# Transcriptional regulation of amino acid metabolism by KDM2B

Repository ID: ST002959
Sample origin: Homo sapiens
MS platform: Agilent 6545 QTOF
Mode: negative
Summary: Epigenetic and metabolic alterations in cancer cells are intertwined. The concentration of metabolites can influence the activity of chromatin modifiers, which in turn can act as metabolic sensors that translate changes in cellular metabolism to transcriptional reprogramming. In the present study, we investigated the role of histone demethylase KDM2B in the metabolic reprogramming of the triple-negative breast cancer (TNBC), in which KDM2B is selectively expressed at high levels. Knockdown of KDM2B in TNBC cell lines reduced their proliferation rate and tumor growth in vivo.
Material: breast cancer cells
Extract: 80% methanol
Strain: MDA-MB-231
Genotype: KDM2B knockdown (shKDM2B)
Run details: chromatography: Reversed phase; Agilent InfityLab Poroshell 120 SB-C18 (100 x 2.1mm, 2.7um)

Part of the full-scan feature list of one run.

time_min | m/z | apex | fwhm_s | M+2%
16.63 | 503.1311 | 7.2e4 | 5 | -
16.63 | 283.1915 | 3.6e4 | 4 | -
16.64 | 453.0184 | 3.4e4 | 26 | -
16.64 | 145.0280 | 9.6e4 | 3 | -
16.65 | 299.1490 | 5.7e4 | 7 | -
16.66 | 371.2438 | 4.0e4 | 5 | -
16.67 | 206.0164 | 9.6e4 | 8 | -
16.68 | 161.0232 | 5.0e4 | 16 | -
16.70 | 193.0297 | 1.0e5 | 266 | -
16.70 | 257.1759 | 8.1e4 | 4 | -
16.70 | 180.8987 | 6.5e4 | 52 | -
16.70 | 146.0304 | 4.5e4 | 9 | -
16.71 | 207.0459 | 1.1e5 | 309 | -
16.71 | 333.0806 | 8.3e4 | 104 | -
16.72 | 449.0059 | 3.4e4 | 15 | -
16.72 | 199.1696 | 3.3e4 | 3 | -
16.72 | 291.0658 | 1.5e5 | 10 | -
16.72 | 279.0530 | 6.1e4 | 15 | -
16.74 | 243.1963 | 1.4e5 | 4 | -
16.75 | 136.9902 | 1.4e5 | 4 | -
16.75 | 279.1636 | 7.2e4 | 11 | -
16.78 | 315.2545 | 1.8e5 | 6 | -
16.80 | 285.2436 | 9.0e4 | 5 | -
16.80 | 174.9551 | 3.3e5 | 9 | -
16.80 | 467.0146 | 4.0e4 | 82 | -
16.83 | 180.8987 | 6.0e4 | 8 | -
16.83 | 451.0025 | 4.0e4 | 15 | -
16.83 | 363.0724 | 3.6e4 | 4 | -
16.83 | 188.9323 | 4.9e4 | 20 | -
16.83 | 277.1920 | 4.5e4 | 110 | -
16.84 | 249.1498 | 1.0e5 | 2 | -
16.85 | 288.0346 | 5.0e4 | 8 | -
16.85 | 256.9854 | 3.3e4 | 7 | -
16.87 | 416.3385 | 5.2e4 | 4 | -
16.90 | 206.0499 | 8.8e4 | 13 | -
16.95 | 247.0585 | 2.0e5 | 6 | -
16.96 | 175.0198 | 3.3e5 | 6 | -
16.96 | 423.3267 | 4.0e4 | 6 | -
16.98 | 313.2390 | 2.3e5 | 4 | -
16.98 | 500.2794 | 6.6e4 | 4 | -
16.98 | 288.0349 | 4.5e4 | 4 | -
16.98 | 429.0365 | 3.4e4 | 27 | -
16.99 | 343.2490 | 5.4e4 | 7 | -
17.01 | 146.0111 | 4.2e4 | 4 | -
17.01 | 283.2277 | 3.7e4 | 5 | -
17.02 | 321.1744 | 7.1e4 | 6 | -
17.02 | 451.0381 | 4.2e4 | 30 | -
17.03 | 195.8100 | 1.1e5 | 47 | -
17.03 | 206.0164 | 9.3e4 | 6 | -
17.03 | 337.2006 | 5.3e4 | 3 | -
17.04 | 197.8074 | 1.3e5 | 99 | -
17.04 | 161.0232 | 5.2e4 | 14 | -
17.05 | 180.9721 | 6.3e4 | 8 | -
17.08 | 162.8380 | 1.9e5 | 222 | -
17.08 | 199.8043 | 6.8e4 | 92 | -
17.08 | 188.9323 | 4.1e4 | 56 | -
17.09 | 146.0304 | 3.6e4 | 5 | -
17.10 | 354.2038 | 8.1e4 | 6 | -
17.10 | 279.0483 | 6.3e4 | 11 | -
17.12 | 279.0529 | 5.1e4 | 15 | -
17.12 | 329.2337 | 4.4e4 | 5 | -
17.12 | 417.0180 | 3.7e4 | 21 | -
17.14 | 288.0345 | 4.3e4 | 11 | -
17.15 | 144.9908 | 1.0e5 | 33 | -
17.15 | 315.2541 | 9.5e4 | 7 | -
17.15 | 361.0115 | 3.9e4 | 192 | -
17.18 | 291.0078 | 1.5e5 | 28 | -
17.18 | 449.0239 | 3.5e4 | 19 | -
17.20 | 174.9551 | 3.0e5 | 4 | -
17.20 | 180.8987 | 5.5e4 | 7 | -
17.21 | 321.2106 | 3.6e4 | 6 | -
17.22 | 257.2121 | 2.2e5 | 4 | -
17.22 | 443.3497 | 1.5e5 | 4 | 11
17.22 | 283.2278 | 5.1e4 | 5 | -
17.23 | 379.1568 | 7.7e4 | 19 | -
17.23 | 285.2436 | 5.2e4 | 4 | -
17.26 | 397.2269 | 2.2e5 | 6 | -
17.26 | 613.3643 | 3.6e4 | 10 | -
17.28 | 238.9945 | 3.6e4 | 34 | -
17.29 | 146.0111 | 4.7e4 | 14 | -
17.30 | 297.2442 | 2.2e5 | 4 | -
17.31 | 540.3318 | 5.7e4 | 4 | -
17.31 | 417.0002 | 3.5e4 | 11 | -
17.35 | 299.2594 | 1.7e5 | 4 | -
17.35 | 383.3172 | 4.2e4 | 6 | -
17.36 | 161.0232 | 5.6e4 | 32 | -
17.37 | 339.2151 | 7.8e4 | 4 | -
17.37 | 317.2338 | 4.6e4 | 4 | -
17.38 | 421.2278 | 8.9e4 | 7 | -
17.38 | 551.4039 | 3.5e4 | 25 | -
17.38 | 327.2539 | 9.2e4 | 4 | -
17.38 | 288.0770 | 4.4e4 | 8 | -
17.38 | 128.9957 | 4.1e4 | 3 | -
17.40 | 441.2533 | 8.3e4 | 6 | -
17.40 | 180.9721 | 6.4e4 | 3 | -
17.40 | 288.0348 | 4.5e4 | 18 | -
17.41 | 613.3642 | 4.4e4 | 3 | -
17.41 | 479.0338 | 3.3e4 | 11 | -
17.43 | 465.2893 | 6.4e4 | 6 | -
17.44 | 403.0211 | 3.3e4 | 17 | -
17.45 | 129.0198 | 4.5e4 | 13 | -
17.45 | 397.0298 | 3.5e4 | 15 | -
17.46 | 343.2491 | 4.4e4 | 4 | -
17.47 | 283.2278 | 1.6e5 | 4 | -
17.47 | 283.0009 | 4.6e4 | 179 | -
17.47 | 377.2731 | 4.0e4 | 50 | -
17.48 | 299.2595 | 2.0e5 | 5 | -
17.49 | 451.3069 | 4.5e4 | 4 | -
17.50 | 485.2786 | 3.3e4 | 7 | -
17.51 | 313.2392 | 4.2e4 | 6 | -
17.53 | 323.1902 | 1.1e5 | 7 | -
17.54 | 540.3322 | 1.3e5 | 4 | -
17.54 | 566.3460 | 5.4e4 | 4 | -
17.56 | 146.0303 | 4.9e4 | 19 | -
17.59 | 613.3643 | 4.5e4 | 8 | -
17.61 | 349.0559 | 4.4e4 | 7 | -
17.61 | 433.3344 | 3.6e4 | 9 | -
17.63 | 312.2544 | 6.4e4 | 2 | -
17.63 | 288.0770 | 4.5e4 | 14 | -
17.63 | 146.0109 | 3.9e4 | 11 | -
17.64 | 299.2594 | 2.1e5 | 5 | -
17.64 | 285.2070 | 1.3e5 | 3 | -
17.64 | 449.0240 | 3.6e4 | 9 | -
17.65 | 613.4287 | 5.0e4 | 15 | -
17.65 | 273.1270 | 3.6e4 | 5 | -
17.65 | 417.0172 | 3.6e4 | 5 | -
17.66 | 343.2491 | 4.5e4 | 5 | -
17.66 | 331.0463 | 4.5e4 | 5 | -
17.67 | 200.9971 | 3.5e4 | 5 | -
17.69 | 804.5781 | 1.3e5 | 69 | 17
17.75 | 566.3476 | 3.4e4 | 5 | -
17.76 | 341.2702 | 9.3e4 | 4 | -
17.78 | 335.1902 | 3.7e4 | 8 | -
17.80 | 417.0006 | 3.8e4 | 17 | -
17.80 | 449.0240 | 3.6e4 | 7 | -
17.80 | 102.9554 | 1.1e5 | 143 | -
17.80 | 180.9721 | 7.5e4 | 41 | -
17.80 | 449.0059 | 4.1e4 | 15 | -
17.80 | 395.0144 | 3.3e4 | 41 | -
17.82 | 161.0232 | 4.9e4 | 8 | -
17.82 | 110.9839 | 3.3e4 | 9 | -
17.82 | 367.2162 | 6.7e4 | 7 | -
17.82 | 238.9945 | 3.7e4 | 65 | -
17.83 | 501.0369 | 4.4e4 | 72 | -
17.84 | 637.5885 | 2.1e5 | 54 | -
17.84 | 164.8350 | 7.2e4 | 92 | -
17.89 | 400.3430 | 4.8e4 | 5 | -
17.89 | 475.0210 | 3.4e4 | 88 | -
17.90 | 365.2309 | 3.5e4 | 3 | -
17.91 | 343.2491 | 3.6e4 | 10 | -
17.93 | 551.3994 | 5.6e4 | 7 | -
17.94 | 417.3415 | 2.4e5 | 82 | -
17.94 | 453.0185 | 3.7e4 | 29 | -
17.94 | 403.0210 | 3.6e4 | 12 | -
17.95 | 391.2524 | 7.4e4 | 58 | -
17.95 | 631.4405 | 4.1e4 | 59 | -
17.95 | 397.0301 | 3.9e4 | 23 | -
17.95 | 449.3287 | 3.4e4 | 8 | -
17.95 | 614.4310 | 5.6e4 | 49 | -
17.97 | 303.0562 | 3.7e4 | 3 | -
17.97 | 471.0082 | 3.4e4 | 86 | -
17.98 | 582.5300 | 2.1e5 | 23 | -
17.98 | 327.1799 | 1.1e5 | 23 | -
17.98 | 525.3572 | 8.5e4 | 50 | -
17.98 | 393.1717 | 6.1e4 | 18 | -
17.98 | 417.0174 | 3.5e4 | 9 | -
17.99 | 571.4972 | 7.9e4 | 16 | 36
17.99 | 553.4961 | 6.5e4 | 14 | -
17.99 | 509.3345 | 4.6e4 | 52 | -
18.02 | 303.0076 | 4.7e4 | 18 | -
18.02 | 295.0604 | 4.3e4 | 11 | -
18.03 | 495.3183 | 5.8e4 | 88 | -
18.03 | 538.3854 | 5.4e4 | 52 | -
18.03 | 367.2644 | 5.0e4 | 4 | -
18.03 | 411.2425 | 4.2e4 | 7 | -
18.03 | 381.3373 | 3.7e4 | 7 | -
18.04 | 207.0178 | 7.1e4 | 7 | -
18.05 | 221.8511 | 3.3e4 | 80 | -
18.06 | 489.3628 | 9.2e4 | 35 | -
18.06 | 431.3197 | 7.8e4 | 103 | -
18.07 | 385.3145 | 9.8e4 | 50 | -
18.07 | 399.2755 | 8.5e4 | 5 | -
18.07 | 473.0043 | 5.1e4 | 100 | -
18.07 | 269.2125 | 4.5e4 | 24 | -
18.09 | 285.2436 | 2.0e5 | 4 | -
18.09 | 545.0244 | 3.8e4 | 5 | -
18.10 | 413.0247 | 4.0e4 | 98 | -
18.10 | 451.0024 | 3.9e4 | 7 | -
18.10 | 627.5612 | 3.5e4 | 36 | -
18.11 | 630.4422 | 5.1e4 | 47 | -
18.11 | 627.3785 | 4.2e4 | 45 | -
18.11 | 629.4445 | 3.5e4 | 40 | -
18.12 | 537.3865 | 1.5e5 | 60 | -
18.12 | 435.2112 | 1.4e5 | 8 | -
18.12 | 469.0290 | 5.7e4 | 65 | -
18.12 | 613.3643 | 5.7e4 | 4 | -
18.12 | 371.0149 | 5.3e4 | 131 | -
18.12 | 447.0271 | 4.7e4 | 140 | -
18.12 | 146.0303 | 4.5e4 | 33 | -
18.12 | 429.0362 | 4.1e4 | 60 | -
18.12 | 449.0240 | 3.7e4 | 7 | -
18.13 | 192.9283 | 6.7e4 | 111 | -
18.13 | 333.0186 | 6.0e4 | 18 | -
18.13 | 401.3095 | 5.1e4 | 58 | -
18.13 | 357.2647 | 4.5e4 | 5 | -
18.13 | 539.3724 | 4.0e4 | 27 | -
18.13 | 579.3928 | 3.4e4 | 49 | -
18.14 | 313.0116 | 3.3e4 | 101 | -
18.16 | 355.2859 | 5.6e4 | 4 | -
18.16 | 417.0006 | 4.2e4 | 14 | -
18.16 | 188.9323 | 3.3e4 | 2 | -
18.16 | 417.0172 | 3.7e4 | 10 | -
18.16 | 393.0182 | 3.6e4 | 207 | -
18.17 | 615.4269 | 4.9e4 | 46 | -
18.17 | 397.0302 | 4.5e4 | 26 | -
18.17 | 467.0146 | 3.9e4 | 4 | -
18.18 | 533.0069 | 3.3e4 | 12 | -
18.19 | 223.8484 | 3.8e4 | 34 | -
18.20 | 418.3443 | 7.0e4 | 70 | -
18.20 | 193.0310 | 5.9e4 | 31 | -
18.20 | 303.0077 | 3.9e4 | 4 | -
18.21 | 451.0383 | 4.9e4 | 58 | -
18.21 | 403.0210 | 3.3e4 | 6 | -
18.23 | 367.2463 | 5.3e4 | 5 | -
18.24 | 307.1955 | 3.9e4 | 11 | -
18.24 | 405.2846 | 3.6e4 | 3 | -
18.25 | 587.4320 | 4.0e4 | 49 | -
18.26 | 365.0240 | 4.9e4 | 137 | -
18.27 | 255.0262 | 9.1e4 | 203 | -
18.27 | 128.9957 | 5.9e4 | 50 | -
18.27 | 343.0010 | 3.4e4 | 8 | -
18.27 | 584.4383 | 3.3e4 | 9 | -
18.28 | 491.3866 | 1.0e5 | 8 | 40
18.28 | 599.5298 | 8.6e4 | 20 | -
18.28 | 571.4188 | 7.6e4 | 22 | -
18.28 | 613.4289 | 6.9e4 | 15 | -
18.28 | 570.4230 | 5.4e4 | 53 | -
18.28 | 415.0214 | 5.0e4 | 133 | -
18.28 | 315.0278 | 4.6e4 | 126 | -
18.28 | 586.4367 | 4.2e4 | 46 | -
18.28 | 435.0079 | 4.0e4 | 153 | -
18.28 | 500.4190 | 3.9e4 | 28 | -
18.28 | 657.4368 | 3.7e4 | 19 | -
18.28 | 191.8596 | 3.6e4 | 9 | -
18.29 | 501.4149 | 1.8e5 | 9 | -
18.29 | 355.0204 | 1.2e5 | 183 | -
18.29 | 419.0324 | 6.2e4 | 140 | -
18.29 | 351.2519 | 5.7e4 | 7 | -
18.29 | 585.4363 | 5.5e4 | 28 | -
18.29 | 656.4385 | 5.2e4 | 20 | -
18.29 | 405.2654 | 5.1e4 | 4 | -
18.30 | 612.4319 | 6.9e4 | 31 | -
18.30 | 442.2846 | 5.0e4 | 8 | -
18.30 | 472.3120 | 4.3e4 | 6 | -
18.30 | 487.2871 | 3.4e4 | 6 | -
18.31 | 329.2704 | 1.3e5 | 7 | -
18.31 | 413.2226 | 4.5e4 | 8 | -
18.32 | 429.1944 | 7.9e4 | 8 | 36
18.32 | 443.2803 | 6.6e4 | 7 | -
18.32 | 467.0146 | 3.8e4 | 28 | -
18.32 | 411.0095 | 3.3e4 | 32 | -
18.33 | 337.2054 | 2.6e5 | 8 | -
18.33 | 345.2817 | 1.4e5 | 7 | -
18.33 | 389.2887 | 3.4e4 | 7 | -
18.34 | 279.0480 | 8.3e4 | 52 | -
18.34 | 331.0223 | 4.8e4 | 33 | -
18.34 | 579.0288 | 4.2e4 | 9 | -
18.34 | 363.0284 | 4.1e4 | 89 | -
18.34 | 200.9974 | 3.9e4 | 3 | -
18.34 | 453.0185 | 3.5e4 | 20 | -
18.35 | 301.0121 | 6.4e4 | 77 | -
18.35 | 440.9989 | 5.2e4 | 85 | -
18.35 | 529.0313 | 3.9e4 | 57 | -
18.36 | 339.2002 | 1.1e5 | 26 | -
18.37 | 115.9193 | 4.7e4 | 26 | -
18.37 | 439.0022 | 3.4e4 | 84 | -
18.38 | 497.0245 | 4.0e4 | 170 | -
18.39 | 485.0053 | 4.2e4 | 13 | -
18.39 | 253.0102 | 4.1e4 | 69 | -
18.39 | 517.0115 | 3.6e4 | 6 | -
18.40 | 241.0105 | 2.0e5 | 211 | -
18.40 | 373.0105 | 1.2e5 | 261 | -
18.40 | 527.0343 | 3.6e4 | 16 | -
18.40 | 477.0379 | 3.4e4 | 21 | -
18.41 | 385.0112 | 4.4e4 | 146 | -
18.41 | 495.0283 | 4.2e4 | 54 | -
18.42 | 291.0075 | 1.8e5 | 70 | -
18.42 | 449.0060 | 4.4e4 | 41 | -
18.44 | 483.0081 | 5.2e4 | 128 | -
18.45 | 463.0226 | 4.8e4 | 69 | -
18.45 | 283.0007 | 4.8e4 | 18 | -
18.46 | 443.0155 | 3.4e4 | 110 | -
18.47 | 242.9430 | 8.9e4 | 47 | -
18.47 | 308.0429 | 8.0e4 | 45 | -
18.47 | 152.9959 | 5.8e4 | 133 | -
18.47 | 343.0212 | 3.5e4 | 12 | -
18.48 | 451.0025 | 4.9e4 | 27 | -
18.50 | 451.0383 | 4.5e4 | 11 | -
18.50 | 413.0247 | 4.3e4 | 40 | -
18.50 | 403.0019 | 3.9e4 | 8 | -
18.51 | 383.0149 | 6.9e4 | 87 | -
18.51 | 417.0002 | 5.0e4 | 27 | -
18.51 | 408.9922 | 4.9e4 | 81 | -
18.52 | 307.1952 | 3.2e5 | 10 | 6
18.52 | 337.0295 | 8.6e4 | 230 | -
18.52 | 431.0155 | 5.2e4 | 135 | -
18.52 | 120.9893 | 3.6e4 | 12 | -
18.53 | 164.0410 | 8.5e4 | 40 | -
18.53 | 513.0182 | 4.1e4 | 78 | -
18.53 | 499.0036 | 3.6e4 | 16 | -
18.54 | 376.9855 | 3.3e4 | 20 | -
18.55 | 351.0088 | 8.2e4 | 92 | -
18.55 | 185.0060 | 7.0e4 | 68 | -
18.55 | 269.0060 | 5.9e4 | 91 | -
18.55 | 257.0057 | 5.1e4 | 15 | -
18.55 | 533.0064 | 3.3e4 | 18 | -
18.57 | 209.0035 | 1.9e5 | 133 | -
18.57 | 172.0269 | 1.4e5 | 26 | -
18.57 | 335.0727 | 1.2e5 | 31 | -
18.57 | 288.0770 | 9.6e4 | 26 | -
18.57 | 154.9915 | 4.1e4 | 50 | -
18.58 | 146.0302 | 6.9e4 | 27 | -
18.58 | 267.0101 | 6.0e4 | 80 | -
18.59 | 289.0732 | 2.7e5 | 33 | -
18.59 | 194.9878 | 1.7e5 | 65 | -
18.59 | 278.0513 | 1.4e5 | 55 | -
18.59 | 110.9744 | 8.2e4 | 22 | -
18.59 | 170.9864 | 8.0e4 | 65 | -
18.59 | 283.0007 | 4.1e4 | 12 | -
18.60 | 226.9943 | 2.3e5 | 71 | -
18.60 | 323.0139 | 1.4e5 | 226 | -
18.60 | 223.0198 | 1.3e5 | 189 | -
18.60 | 381.0188 | 6.4e4 | 85 | -
18.60 | 367.0030 | 6.1e4 | 88 | -
18.61 | 362.0749 | 3.7e4 | 17 | -
18.62 | 162.0422 | 9.9e4 | 35 | -
18.62 | 192.9281 | 7.3e4 | 31 | -
18.62 | 371.0570 | 4.4e4 | 6 | -
18.62 | 395.0341 | 3.3e4 | 10 | -
18.64 | 140.9926 | 3.3e5 | 50 | -
18.64 | 250.0569 | 2.9e5 | 38 | -
18.64 | 133.0105 | 1.5e5 | 47 | -
18.64 | 286.9966 | 7.3e4 | 73 | -
18.64 | 244.0693 | 6.4e4 | 35 | -
18.64 | 324.9925 | 4.6e4 | 54 | -
18.65 | 180.9880 | 9.9e4 | 43 | -
18.65 | 360.0722 | 4.7e4 | 16 | -
18.65 | 252.9942 | 4.7e4 | 9 | -
18.65 | 384.9939 | 4.2e4 | 12 | -
18.66 | 291.0658 | 3.1e5 | 28 | -
18.66 | 118.0351 | 2.5e5 | 43 | -
18.66 | 163.0046 | 1.8e5 | 21 | -
18.66 | 192.0332 | 1.8e5 | 35 | -
18.66 | 207.0459 | 1.7e5 | 38 | -
18.66 | 294.0644 | 1.4e5 | 36 | -
18.66 | 127.0000 | 5.1e4 | 97 | -
18.66 | 310.0239 | 4.2e4 | 22 | -
18.66 | 416.0604 | 4.0e4 | 35 | -
18.66 | 266.0174 | 3.4e4 | 36 | -
18.67 | 245.0659 | 2.7e5 | 40 | -
18.67 | 333.0805 | 1.4e5 | 33 | -
18.67 | 144.0318 | 1.3e5 | 39 | -
18.67 | 168.8352 | 1.3e5 | 29 | -
18.67 | 364.0679 | 7.6e4 | 31 | -
18.67 | 299.0163 | 5.9e4 | 52 | -
18.67 | 152.9994 | 5.0e4 | 8 | -
18.67 | 229.0573 | 3.9e4 | 18 | -
18.68 | 264.0367 | 3.1e5 | 236 | -
18.68 | 265.0330 | 2.7e5 | 229 | -
18.68 | 157.0147 | 2.7e5 | 38 | -
18.68 | 334.0759 | 1.8e5 | 34 | -
18.68 | 347.0525 | 5.2e4 | 25 | -
18.69 | 230.0539 | 2.8e5 | 42 | -
18.69 | 251.0538 | 2.3e5 | 39 | -
18.69 | 206.0164 | 2.1e5 | 40 | -
18.69 | 92.9943 | 1.7e5 | 78 | -
18.69 | 292.0314 | 1.2e5 | 19 | -
18.69 | 285.0009 | 8.1e4 | 41 | -
18.69 | 293.0690 | 7.9e4 | 32 | -
18.69 | 363.0721 | 5.7e4 | 38 | -
18.69 | 531.0095 | 3.4e4 | 40 | -
18.71 | 165.0374 | 1.6e5 | 51 | -
18.71 | 142.9895 | 1.1e5 | 52 | -
18.71 | 141.9934 | 5.4e4 | 48 | -
18.71 | 98.9476 | 4.3e4 | 27 | -
18.72 | 280.0482 | 2.5e5 | 38 | -
18.72 | 145.0280 | 1.7e5 | 31 | -
18.72 | 345.0613 | 7.7e4 | 35 | -
18.72 | 344.0644 | 4.3e4 | 32 | -
18.72 | 372.0537 | 4.2e4 | 35 | -
18.73 | 148.0266 | 1.9e5 | 40 | -
18.73 | 295.0603 | 8.9e4 | 34 | -
18.73 | 365.0634 | 3.9e4 | 16 | -
18.73 | 102.0182 | 3.5e4 | 6 | -
18.74 | 187.0425 | 1.5e5 | 37 | -
18.74 | 160.9757 | 1.3e5 | 49 | -
18.74 | 317.0067 | 8.3e4 | 33 | -
18.74 | 107.0123 | 4.1e4 | 36 | -
18.74 | 137.0050 | 3.9e4 | 29 | -
18.75 | 202.0185 | 3.3e5 | 34 | -
